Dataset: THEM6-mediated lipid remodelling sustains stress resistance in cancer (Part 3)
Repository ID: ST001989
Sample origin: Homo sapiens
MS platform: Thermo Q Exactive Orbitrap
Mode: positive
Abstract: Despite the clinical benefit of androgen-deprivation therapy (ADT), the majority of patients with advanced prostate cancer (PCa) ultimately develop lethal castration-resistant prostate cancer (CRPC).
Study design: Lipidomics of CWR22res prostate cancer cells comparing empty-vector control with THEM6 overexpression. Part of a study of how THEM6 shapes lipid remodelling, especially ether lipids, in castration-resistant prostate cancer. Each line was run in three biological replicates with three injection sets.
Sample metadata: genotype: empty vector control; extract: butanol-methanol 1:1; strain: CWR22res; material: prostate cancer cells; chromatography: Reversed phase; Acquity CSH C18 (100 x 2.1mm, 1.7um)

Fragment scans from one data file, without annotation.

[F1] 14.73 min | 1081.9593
- 84.917 | 8
- 184.073 | 100
- 258.101 | 9
- 401.801 | 8
- 408.125 | 8
- 433.949 | 10

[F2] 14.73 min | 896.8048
- 111.928 | 77
- 163.801 | 65
- 190.891 | 63
- 244.244 | 70
- 246.010 | 71
- 398.929 | 77
- 439.090 | 76
- 592.528 | 100
- 886.224 | 80

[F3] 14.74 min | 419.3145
- 57.070 | 42
- 71.086 | 83
- 84.042 | 30
- 84.873 | 30
- 85.101 | 68
- 149.023 | 100
- 218.824 | 35

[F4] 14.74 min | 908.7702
- 68.992 | 6
- 111.096 | 6
- 235.120 | 7
- 314.126 | 7
- 386.860 | 7
- 537.144 | 8
- 651.531 | 10
- 908.773 | 100

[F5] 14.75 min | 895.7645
- 111.126 | 7
- 230.101 | 8
- 234.864 | 8
- 237.810 | 8
- 268.955 | 8
- 457.159 | 9
- 570.697 | 10
- 658.216 | 9
- 895.770 | 100

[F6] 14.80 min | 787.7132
- 148.195 | 16
- 185.057 | 16
- 235.171 | 17
- 282.718 | 16
- 327.321 | 17
- 373.193 | 17
- 466.840 | 19
- 787.711 | 100

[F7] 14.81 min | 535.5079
- 57.070 | 77
- 57.087 | 62
- 131.029 | 77
- 164.928 | 93
- 372.327 | 100

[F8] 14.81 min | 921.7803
- 83.058 | 20
- 116.982 | 22
- 587.467 | 27
- 645.527 | 23
- 741.156 | 24
- 921.786 | 100

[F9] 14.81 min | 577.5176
- 118.974 | 79
- 159.880 | 63
- 242.256 | 69
- 347.712 | 73
- 393.240 | 76
- 577.514 | 100

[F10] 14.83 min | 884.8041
- 70.915 | 35
- 71.086 | 58
- 471.306 | 58
- 507.678 | 55
- 537.525 | 52
- 627.529 | 100
- 780.999 | 55

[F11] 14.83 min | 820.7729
- 84.968 | 43
- 114.152 | 42
- 274.172 | 54
- 337.184 | 49
- 549.483 | 69
- 563.503 | 84
- 577.515 | 100
- 657.351 | 56

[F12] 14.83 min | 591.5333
- 51.030 | 73
- 53.042 | 82
- 53.935 | 70
- 94.970 | 72
- 201.179 | 78
- 396.184 | 84
- 450.474 | 87
- 480.580 | 86
- 532.196 | 100

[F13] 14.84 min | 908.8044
- 181.172 | 12
- 357.969 | 8
- 402.453 | 8
- 462.660 | 9
- 517.992 | 8
- 558.132 | 11
- 568.430 | 10
- 623.502 | 100
- 651.528 | 16
- 773.150 | 9

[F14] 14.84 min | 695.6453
- 82.008 | 28
- 369.350 | 100
- 370.354 | 61
- 382.465 | 39
- 570.162 | 41

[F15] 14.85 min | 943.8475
- 73.029 | 65
- 329.818 | 78
- 539.630 | 93
- 644.574 | 100

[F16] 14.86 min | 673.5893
- 65.956 | 83
- 96.892 | 72
- 149.166 | 75
- 203.137 | 96
- 442.732 | 94
- 529.355 | 94
- 643.047 | 100

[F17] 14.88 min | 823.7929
- 59.061 | 85
- 89.124 | 86
- 109.149 | 82
- 247.253 | 90
- 327.025 | 90
- 578.175 | 100

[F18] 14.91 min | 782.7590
- 71.085 | 56
- 83.092 | 28
- 85.101 | 28
- 442.998 | 32
- 509.491 | 78
- 523.467 | 40
- 537.519 | 100

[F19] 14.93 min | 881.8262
- 576.424 | 35
- 579.521 | 93
- 580.528 | 54
- 581.535 | 78
- 582.536 | 68
- 606.548 | 54
- 607.554 | 54
- 608.555 | 100
- 820.670 | 37
- 873.811 | 36

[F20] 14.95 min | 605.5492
- 135.001 | 34
- 147.086 | 47
- 228.064 | 40
- 242.185 | 37
- 271.746 | 50
- 558.553 | 44
- 605.544 | 100

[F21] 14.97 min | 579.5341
- 60.861 | 33
- 63.609 | 44
- 65.662 | 34
- 70.202 | 43
- 91.291 | 63
- 91.296 | 50
- 97.430 | 36
- 173.549 | 45
- 225.818 | 39
- 579.534 | 100

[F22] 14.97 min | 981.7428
- 114.980 | 13
- 125.978 | 15
- 155.817 | 12
- 274.331 | 13
- 390.277 | 12
- 883.771 | 100

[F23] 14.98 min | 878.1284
- 95.085 | 4
- 97.101 | 4
- 239.237 | 4
- 265.252 | 4
- 551.502 | 15
- 577.517 | 96
- 579.533 | 85
- 605.548 | 100

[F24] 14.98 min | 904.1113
- 95.085 | 6
- 265.252 | 6
- 577.517 | 26
- 603.533 | 40
- 605.548 | 100
- 631.564 | 21

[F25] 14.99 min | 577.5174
- 83.085 | 35
- 99.122 | 32
- 148.034 | 31
- 158.169 | 38
- 577.516 | 100

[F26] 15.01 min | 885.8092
- 85.975 | 19
- 158.075 | 22
- 159.075 | 20
- 253.724 | 26
- 313.272 | 53
- 559.209 | 22
- 599.497 | 48
- 600.507 | 100
- 863.134 | 23

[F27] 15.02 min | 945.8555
- 117.848 | 67
- 254.927 | 83
- 428.156 | 100
- 674.480 | 95

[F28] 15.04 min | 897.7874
- 66.958 | 7
- 221.878 | 10
- 345.904 | 8
- 897.784 | 100

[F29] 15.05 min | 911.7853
- 86.033 | 12
- 119.864 | 14
- 394.717 | 15
- 399.437 | 15
- 626.513 | 16
- 911.795 | 100

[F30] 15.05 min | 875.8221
- 60.978 | 69
- 72.947 | 77
- 143.822 | 72
- 173.025 | 86
- 344.035 | 100
- 510.999 | 93
- 835.832 | 98

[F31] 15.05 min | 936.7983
- 90.079 | 67
- 92.869 | 72
- 313.341 | 77
- 321.193 | 100
- 506.122 | 75
- 566.825 | 82
- 571.968 | 88
- 649.420 | 97

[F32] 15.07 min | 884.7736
- 103.016 | 5
- 123.984 | 5
- 222.037 | 7
- 559.670 | 6
- 599.500 | 11
- 600.502 | 10
- 650.332 | 6
- 773.562 | 6
- 884.772 | 100

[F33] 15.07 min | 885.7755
- 74.979 | 17
- 95.895 | 20
- 101.914 | 19
- 885.775 | 100

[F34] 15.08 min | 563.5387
- 57.034 | 32
- 57.070 | 43
- 75.963 | 30
- 111.117 | 39
- 263.150 | 41
- 563.535 | 100

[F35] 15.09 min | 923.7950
- 140.001 | 9
- 163.941 | 10
- 214.190 | 11
- 366.719 | 11
- 480.698 | 12
- 495.556 | 11
- 689.225 | 13
- 923.799 | 100

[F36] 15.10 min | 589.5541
- 60.075 | 76
- 294.999 | 88
- 359.389 | 100
- 421.322 | 89

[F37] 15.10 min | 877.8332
- 76.953 | 66
- 99.910 | 67
- 125.068 | 71
- 286.839 | 76
- 337.878 | 77
- 474.141 | 96
- 475.851 | 100

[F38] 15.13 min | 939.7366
- 66.989 | 10
- 232.260 | 9
- 393.077 | 10
- 433.226 | 15
- 841.762 | 100

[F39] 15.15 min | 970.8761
- 69.956 | 67
- 323.908 | 100
- 405.857 | 85
- 430.189 | 99
- 456.034 | 88
- 535.820 | 99
- 569.545 | 85
- 580.716 | 86
- 633.402 | 89

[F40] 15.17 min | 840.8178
- 69.056 | 61
- 71.085 | 100
- 100.131 | 56
- 105.866 | 65

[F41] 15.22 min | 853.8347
- 67.902 | 39
- 273.145 | 46
- 284.958 | 47
- 296.964 | 47
- 427.453 | 52
- 550.496 | 50
- 553.544 | 53
- 566.539 | 57
- 579.554 | 100
- 580.549 | 91

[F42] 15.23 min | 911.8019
- 133.088 | 9
- 163.075 | 8
- 172.849 | 8
- 185.086 | 7
- 206.887 | 8
- 349.669 | 8
- 730.222 | 12
- 853.289 | 9
- 911.801 | 100

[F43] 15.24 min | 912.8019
- 146.141 | 6
- 179.004 | 5
- 283.210 | 5
- 627.528 | 19
- 633.722 | 7
- 912.807 | 100

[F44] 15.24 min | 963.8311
- 150.124 | 9
- 169.133 | 10
- 434.809 | 9
- 735.841 | 12
- 903.169 | 10
- 963.832 | 100

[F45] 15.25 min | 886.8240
- 185.217 | 16
- 205.977 | 16
- 295.832 | 20
- 313.273 | 38
- 493.506 | 23
- 587.575 | 24
- 601.519 | 100
- 642.415 | 24

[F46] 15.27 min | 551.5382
- 98.043 | 78
- 99.930 | 60
- 139.071 | 69
- 225.070 | 78
- 499.040 | 100
- 522.086 | 82

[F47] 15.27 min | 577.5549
- 53.968 | 73
- 56.063 | 74
- 73.080 | 81
- 234.043 | 93
- 255.080 | 100
- 339.129 | 93

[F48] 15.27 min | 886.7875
- 68.030 | 6
- 71.978 | 8
- 83.914 | 7
- 493.327 | 9
- 601.511 | 13
- 886.789 | 100

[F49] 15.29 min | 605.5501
- 66.889 | 66
- 140.012 | 100
- 208.893 | 93
- 327.389 | 85

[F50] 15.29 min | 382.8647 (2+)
- 91.743 | 12
- 109.890 | 12
- 164.930 | 52
- 262.906 | 15
- 266.877 | 25
- 284.888 | 100
- 436.558 | 15
- 438.620 | 13
- 464.403 | 12
- 500.648 | 13

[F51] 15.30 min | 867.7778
- 162.005 | 17
- 207.977 | 15
- 230.871 | 17
- 424.812 | 17
- 867.769 | 100

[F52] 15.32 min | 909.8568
- 240.079 | 13
- 410.225 | 15
- 579.522 | 17
- 579.803 | 14
- 606.551 | 30
- 607.553 | 82
- 608.559 | 100
- 610.573 | 36
- 635.587 | 29
- 750.189 | 15

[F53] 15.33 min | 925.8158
- 86.897 | 19
- 117.996 | 17
- 177.824 | 19
- 190.142 | 17
- 249.902 | 23
- 614.864 | 25
- 925.813 | 100

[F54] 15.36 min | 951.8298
- 100.908 | 17
- 237.817 | 17
- 244.073 | 17
- 306.296 | 23
- 307.675 | 18
- 403.163 | 19
- 406.726 | 17
- 475.047 | 23
- 584.748 | 20
- 951.824 | 100

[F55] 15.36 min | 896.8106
- 72.953 | 5
- 236.930 | 7
- 374.775 | 7
- 587.894 | 7
- 594.551 | 12
- 595.552 | 18
- 608.568 | 7
- 896.806 | 100

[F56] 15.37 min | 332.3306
- 59.896 | 2
- 91.054 | 4
- 119.125 | 3
- 149.059 | 23
- 151.999 | 3
- 217.162 | 3
- 240.266 | 4
- 267.131 | 3
- 279.238 | 3
- 332.330 | 100

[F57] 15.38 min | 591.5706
- 57.034 | 36
- 57.070 | 92
- 71.085 | 93
- 111.982 | 33
- 296.938 | 38
- 444.947 | 34
- 507.382 | 38
- 560.050 | 38
- 591.568 | 100

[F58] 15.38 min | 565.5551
- 57.034 | 35
- 57.070 | 62
- 71.086 | 93
- 85.101 | 56
- 276.132 | 25
- 325.225 | 27
- 565.551 | 100

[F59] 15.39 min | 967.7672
- 112.860 | 12
- 133.100 | 13
- 223.236 | 12
- 303.220 | 13
- 304.849 | 14
- 869.790 | 100

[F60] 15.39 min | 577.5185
- 103.089 | 48
- 398.820 | 58
- 470.556 | 45
- 577.514 | 100

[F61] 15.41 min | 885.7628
- 104.902 | 90
- 109.050 | 85
- 249.851 | 100
- 340.954 | 98
- 537.285 | 100

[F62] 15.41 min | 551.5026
- 60.079 | 67
- 75.905 | 93
- 133.996 | 77
- 215.150 | 72
- 277.348 | 74
- 286.188 | 87
- 442.865 | 83
- 551.500 | 100

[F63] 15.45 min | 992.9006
- 85.101 | 50
- 97.101 | 44
- 109.867 | 41
- 283.005 | 47
- 352.924 | 49
- 639.117 | 51
- 647.628 | 100

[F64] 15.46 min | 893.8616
- 80.086 | 65
- 85.014 | 69
- 195.811 | 100
- 220.914 | 76
- 369.904 | 77
- 382.421 | 76

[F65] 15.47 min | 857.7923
- 67.268 | 5
- 74.220 | 5
- 80.469 | 7
- 91.292 | 12
- 106.439 | 6
- 109.878 | 6
- 122.411 | 8
- 162.028 | 6
- 272.479 | 7
- 857.791 | 100

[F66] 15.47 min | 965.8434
- 120.121 | 5
- 438.223 | 7
- 482.521 | 6
- 611.332 | 7
- 742.046 | 7
- 748.616 | 7
- 965.847 | 100

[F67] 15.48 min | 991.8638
- 301.884 | 9
- 697.114 | 7
- 797.659 | 10
- 991.865 | 100

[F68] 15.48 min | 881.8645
- 139.961 | 94
- 338.674 | 97
- 345.692 | 91
- 710.790 | 100

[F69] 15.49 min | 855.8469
- 71.085 | 99
- 97.061 | 59
- 292.942 | 70
- 348.820 | 67
- 354.784 | 63
- 354.836 | 84
- 396.328 | 68
- 416.742 | 77
- 581.572 | 100
- 581.663 | 81

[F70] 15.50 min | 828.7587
- 77.474 | 22
- 90.342 | 27
- 91.291 | 29
- 122.779 | 26
- 140.724 | 31
- 154.750 | 33
- 169.975 | 26
- 287.678 | 30
- 369.350 | 100

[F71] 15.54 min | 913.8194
- 67.510 | 14
- 99.155 | 21
- 100.142 | 21
- 251.422 | 20
- 449.642 | 21
- 517.523 | 20
- 913.823 | 100

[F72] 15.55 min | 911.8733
- 81.078 | 55
- 135.831 | 56
- 170.007 | 55
- 185.035 | 69
- 393.958 | 62
- 498.005 | 65
- 579.979 | 74
- 609.576 | 80
- 637.603 | 100
- 860.909 | 91

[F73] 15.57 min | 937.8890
- 85.924 | 63
- 276.794 | 93
- 329.802 | 74
- 446.832 | 86
- 482.863 | 78
- 497.728 | 77
- 619.687 | 78
- 664.970 | 100
- 725.980 | 80
- 792.242 | 98

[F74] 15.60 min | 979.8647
- 431.035 | 18
- 486.886 | 19
- 744.377 | 20
- 979.865 | 100

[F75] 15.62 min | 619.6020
- 77.098 | 73
- 197.034 | 77
- 225.101 | 75
- 300.271 | 93
- 306.251 | 100

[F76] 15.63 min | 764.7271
- 57.943 | 44
- 71.081 | 48
- 72.952 | 51
- 149.866 | 50
- 241.971 | 47
- 381.349 | 100
- 514.511 | 80
- 619.351 | 68

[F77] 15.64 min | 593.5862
- 57.070 | 72
- 60.920 | 59
- 95.856 | 62
- 120.009 | 77
- 133.000 | 80
- 537.546 | 100

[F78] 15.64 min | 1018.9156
- 142.948 | 72
- 254.972 | 80
- 555.228 | 100
- 711.622 | 97

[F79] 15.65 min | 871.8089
- 96.863 | 3
- 96.868 | 4
- 97.893 | 2
- 109.987 | 2
- 312.668 | 2
- 696.251 | 3
- 832.180 | 3
- 871.805 | 100

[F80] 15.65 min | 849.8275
- 59.031 | 40
- 71.085 | 81
- 85.101 | 59
- 145.163 | 53
- 334.178 | 52
- 593.579 | 100
- 705.050 | 60

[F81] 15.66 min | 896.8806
- 129.028 | 74
- 156.875 | 78
- 312.096 | 72
- 622.607 | 100
- 623.606 | 73
- 789.337 | 73

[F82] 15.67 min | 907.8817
- 72.971 | 48
- 175.212 | 75
- 329.071 | 67
- 399.391 | 61
- 564.081 | 64
- 593.659 | 71
- 619.595 | 100
- 634.621 | 94
- 718.869 | 73

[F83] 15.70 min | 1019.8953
- 209.876 | 8
- 506.763 | 10
- 664.397 | 8
- 896.304 | 9
- 911.314 | 10
- 1019.901 | 100

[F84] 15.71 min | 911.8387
- 101.800 | 17
- 124.178 | 18
- 142.302 | 18
- 186.317 | 21
- 198.805 | 19
- 911.841 | 100

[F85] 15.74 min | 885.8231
- 79.062 | 28
- 120.895 | 26
- 124.081 | 27
- 128.131 | 27
- 133.841 | 25
- 146.925 | 33
- 400.759 | 31
- 420.665 | 39
- 885.810 | 100

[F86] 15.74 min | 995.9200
- 71.085 | 68
- 85.101 | 58
- 174.160 | 51
- 237.158 | 46
- 399.930 | 56
- 479.761 | 51
- 650.649 | 100
- 738.636 | 67
- 758.805 | 60

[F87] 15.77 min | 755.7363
- 71.080 | 13
- 95.038 | 16
- 146.983 | 16
- 296.162 | 19
- 369.350 | 32
- 370.354 | 89
- 371.355 | 100
- 372.360 | 34
- 425.513 | 20
- 561.638 | 18

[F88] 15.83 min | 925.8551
- 102.873 | 7
- 106.923 | 4
- 166.803 | 5
- 177.131 | 4
- 207.887 | 5
- 239.282 | 5
- 244.070 | 4
- 528.831 | 6
- 925.854 | 100

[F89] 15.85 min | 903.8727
- 71.057 | 60
- 80.010 | 58
- 242.898 | 72
- 265.786 | 67
- 452.963 | 86
- 647.627 | 100

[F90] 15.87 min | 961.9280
- 103.120 | 75
- 107.106 | 87
- 164.181 | 86
- 167.064 | 74
- 394.315 | 77
- 469.050 | 85
- 649.558 | 87
- 662.647 | 100
- 711.273 | 79
- 747.832 | 88

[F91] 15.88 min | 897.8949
- 71.086 | 59
- 85.101 | 61
- 178.223 | 45
- 218.231 | 50
- 479.063 | 49
- 622.620 | 67
- 623.620 | 75
- 624.619 | 100

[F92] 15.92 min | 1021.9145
- 186.165 | 5
- 248.762 | 7
- 573.959 | 8
- 764.663 | 10
- 1021.910 | 100

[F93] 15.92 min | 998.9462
- 71.086 | 68
- 145.016 | 70
- 238.860 | 66
- 797.656 | 100

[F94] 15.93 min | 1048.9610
- 95.913 | 50
- 99.044 | 50
- 234.015 | 60
- 437.038 | 59
- 690.479 | 71
- 763.651 | 100

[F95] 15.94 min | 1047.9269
- 73.981 | 19
- 119.107 | 20
- 170.137 | 20
- 224.877 | 20
- 227.833 | 24
- 555.627 | 24
- 627.769 | 25
- 1047.936 | 100

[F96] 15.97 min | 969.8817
- 306.278 | 16
- 388.410 | 13
- 464.021 | 13
- 474.189 | 13
- 969.874 | 100

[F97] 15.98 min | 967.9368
- 74.046 | 64
- 229.080 | 73
- 262.785 | 84
- 493.547 | 85
- 581.537 | 92
- 694.664 | 100
- 947.417 | 96

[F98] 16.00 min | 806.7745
- 70.041 | 10
- 369.350 | 100
- 430.000 | 12
- 491.008 | 13

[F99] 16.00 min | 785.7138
- 58.030 | 16
- 275.064 | 18
- 460.087 | 19
- 785.718 | 100

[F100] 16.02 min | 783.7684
- 56.064 | 14
- 369.349 | 40
- 370.353 | 81
- 371.358 | 100
- 372.357 | 34
- 451.386 | 16
- 522.639 | 14
- 535.609 | 15
- 549.344 | 14
- 687.580 | 15

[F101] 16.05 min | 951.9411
- 85.101 | 32
- 213.250 | 30
- 442.846 | 31
- 677.663 | 100
- 678.671 | 94
- 899.680 | 37

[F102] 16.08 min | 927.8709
- 101.078 | 8
- 183.028 | 7
- 517.871 | 9
- 927.862 | 100

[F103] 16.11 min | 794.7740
- 56.065 | 9
- 109.101 | 10
- 135.118 | 10
- 287.273 | 15
- 301.289 | 36
- 313.287 | 21
- 368.873 | 9
- 369.350 | 47
- 383.365 | 100

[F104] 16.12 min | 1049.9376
- 94.217 | 12
- 116.542 | 14
- 138.843 | 18
- 147.660 | 12
- 929.419 | 18
- 1049.942 | 100

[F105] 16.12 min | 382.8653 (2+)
- 142.949 | 9
- 164.930 | 58
- 244.895 | 7
- 262.906 | 14
- 266.877 | 26
- 284.888 | 100
- 364.855 | 9
- 373.267 | 6
- 611.307 | 6
- 739.211 | 6

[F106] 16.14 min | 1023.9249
- 298.028 | 13
- 649.814 | 16
- 662.642 | 17
- 742.951 | 15
- 843.441 | 17
- 900.224 | 18
- 1023.927 | 100

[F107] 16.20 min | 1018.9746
- 526.802 | 17
- 577.528 | 34
- 605.549 | 83
- 691.651 | 45
- 717.670 | 66
- 719.679 | 100
- 745.698 | 75

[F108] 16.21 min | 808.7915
- 90.061 | 9
- 203.178 | 14
- 369.350 | 100
- 369.923 | 11

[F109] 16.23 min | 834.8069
- 98.036 | 9
- 161.132 | 11
- 207.067 | 9
- 369.350 | 100
- 510.293 | 11
- 686.247 | 11

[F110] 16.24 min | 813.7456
- 196.965 | 25
- 445.395 | 52
- 531.800 | 34
- 813.736 | 100

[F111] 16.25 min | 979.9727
- 77.401 | 67
- 79.452 | 63
- 80.428 | 66
- 91.292 | 81
- 98.667 | 79
- 141.614 | 75
- 150.614 | 72
- 229.742 | 81
- 411.920 | 75
- 705.699 | 100

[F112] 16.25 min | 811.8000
- 99.897 | 20
- 200.911 | 16
- 249.010 | 18
- 369.347 | 19
- 370.353 | 100
- 371.357 | 62
- 372.361 | 33
- 560.341 | 20
- 582.661 | 18
- 638.731 | 21

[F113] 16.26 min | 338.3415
- 142.948 | 100
- 180.861 | 5
- 274.844 | 4
- 338.341 | 17

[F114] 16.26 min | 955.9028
- 115.000 | 8
- 369.365 | 8
- 387.684 | 8
- 591.698 | 9
- 906.526 | 10
- 955.901 | 100

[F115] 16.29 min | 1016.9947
- 198.829 | 72
- 292.314 | 71
- 544.929 | 88
- 938.190 | 100
- 1006.334 | 94

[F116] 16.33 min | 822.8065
- 102.029 | 22
- 166.008 | 22
- 203.761 | 24
- 283.229 | 22
- 301.286 | 35
- 316.752 | 23
- 369.350 | 95
- 383.366 | 100
- 510.801 | 25
- 676.014 | 26

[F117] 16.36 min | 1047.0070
- 76.963 | 42
- 81.881 | 45
- 434.340 | 63
- 688.199 | 67
- 773.732 | 100
- 915.240 | 63
- 970.510 | 60
- 1035.031 | 82

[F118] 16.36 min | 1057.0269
- 81.070 | 48
- 206.973 | 51
- 213.969 | 46
- 234.783 | 53
- 244.893 | 52
- 673.643 | 100
- 757.739 | 72
- 955.660 | 70
- 1021.246 | 61
